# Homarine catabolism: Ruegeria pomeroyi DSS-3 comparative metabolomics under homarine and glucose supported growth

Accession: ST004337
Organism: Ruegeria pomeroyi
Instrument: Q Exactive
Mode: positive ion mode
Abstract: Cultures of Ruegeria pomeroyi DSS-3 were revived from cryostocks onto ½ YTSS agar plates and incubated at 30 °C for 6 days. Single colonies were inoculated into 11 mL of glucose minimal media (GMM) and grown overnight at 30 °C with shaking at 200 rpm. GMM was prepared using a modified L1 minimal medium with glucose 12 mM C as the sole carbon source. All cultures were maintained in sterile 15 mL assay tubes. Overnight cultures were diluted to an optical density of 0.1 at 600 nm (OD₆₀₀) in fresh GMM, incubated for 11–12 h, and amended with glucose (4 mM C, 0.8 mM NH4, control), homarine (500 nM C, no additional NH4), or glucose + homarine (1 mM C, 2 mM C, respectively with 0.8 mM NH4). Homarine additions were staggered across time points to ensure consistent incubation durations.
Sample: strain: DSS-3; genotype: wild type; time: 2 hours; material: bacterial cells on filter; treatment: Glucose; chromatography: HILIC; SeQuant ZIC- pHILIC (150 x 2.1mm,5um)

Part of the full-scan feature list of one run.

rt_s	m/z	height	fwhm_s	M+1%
620	118.0654	3.9e5	14	-
624	120.0657	1.9e6	13	5
624	130.0472	7.8e5	13	2
624	74.0607	2.8e5	15	3
631	191.1026	2.6e6	11	8
631	213.0846	2.7e5	12	-
632	290.1345	3.6e5	12	13
633	104.0710	4.3e6	57	5
633	234.0770	4.7e5	64	-
640	118.0654	3.7e5	18	-
646	64.0165	2.8e5	58	-
649	129.0660	2.8e5	12	6
654	118.0654	3.9e5	8	-
657	62.0608	8.0e5	58	-
663	90.0555	2.6e6	11	4
664	191.0403	6.2e5	14	6
665	93.0743	4.6e6	10	3
665	169.0584	5.7e6	12	5
665	152.0318	3.0e5	12	-
667	147.0763	7.4e7	13	6
667	130.0499	4.5e7	13	6
667	101.0714	8.7e5	13	5
667	148.0736	5.9e5	12	9
667	151.0477	5.6e5	12	-
667	185.0323	5.5e5	12	8
667	315.1274	3.1e5	9	11
667	181.1273	4.6e5	41	-
667	225.0537	3.5e5	14	-
667	293.1454	2.5e5	7	-
668	171.0764	3.3e6	13	9
670	353.0554	2.4e6	18	11
670	102.0554	2.8e5	12	-
670	431.0328	2.4e5	20	-
671	348.0703	2.5e5	19	-
673	375.0374	2.8e5	18	-
676	664.1166	1.3e6	16	27
678	162.0760	4.1e5	9	-
680	83.0610	2.6e6	28	-
680	258.1101	3.0e5	12	13
681	221.1131	4.4e5	12	-
681	190.0710	2.7e5	12	-
682	114.0916	2.8e5	237	-
685	144.9822	1.5e6	39	-
686	308.0909	6.9e6	16	11
686	330.0729	1.7e6	16	12
686	118.0654	5.1e5	78	-
686	346.0470	2.5e5	13	-
687	233.1132	2.2e6	12	11
689	146.9805	6.4e5	36	-
690	85.0483	1.7e6	9	-
690	194.0846	3.8e5	23	-
690	60.0582	2.9e5	56	-
692	212.0951	5.0e6	21	-
692	226.0377	7.3e5	30	-
692	132.0542	4.6e5	15	-
692	175.0713	3.9e5	15	-
693	199.0438	2.4e5	10	-
693	147.5930	2.3e5	16	-
694	85.0290	6.3e5	16	-
694	189.0869	5.4e5	12	-
694	172.0603	2.8e5	12	-
695	148.0603	3.0e8	17	6
695	130.0500	6.4e7	17	6
695	84.0450	3.8e7	17	5
695	102.0554	1.2e7	17	5
695	171.0764	6.6e6	15	8
695	149.0575	1.3e6	15	-
695	295.1135	8.0e5	22	-
695	80.0501	4.9e5	19	-
695	131.0471	3.2e5	14	-
696	131.0340	6.0e5	18	-
696	125.0712	3.9e5	19	-
697	106.0503	2.4e5	15	-
698	170.0423	5.8e5	26	-
698	213.0985	3.7e5	22	-
699	148.0941	2.3e5	16	-
701	219.0975	2.3e6	11	9
703	192.0243	6.9e5	32	-
704	339.0772	2.5e5	12	20
705	502.2171	3.3e5	13	-
707	90.0555	3.5e6	10	3
709	62.0608	8.6e5	176	-
710	376.1423	7.8e5	14	-
711	372.1903	1.7e6	13	-
711	346.0094	4.8e5	12	12
711	144.0656	2.3e5	10	9
712	162.0761	7.6e5	10	8
712	393.1195	5.7e5	16	-
713	377.1456	6.0e6	14	1
713	76.0400	3.6e5	11	-
714	104.0710	3.3e6	21	4
714	86.0606	4.1e5	16	-
714	87.0446	2.4e5	10	-
718	83.0610	3.0e6	234	5
720	134.0449	1.7e6	15	5
722	178.0087	3.2e5	15	4
724	64.0165	3.7e5	27	3
729	276.1190	1.9e6	12	11
729	298.1009	4.4e5	11	12
730	205.0820	8.0e5	11	8
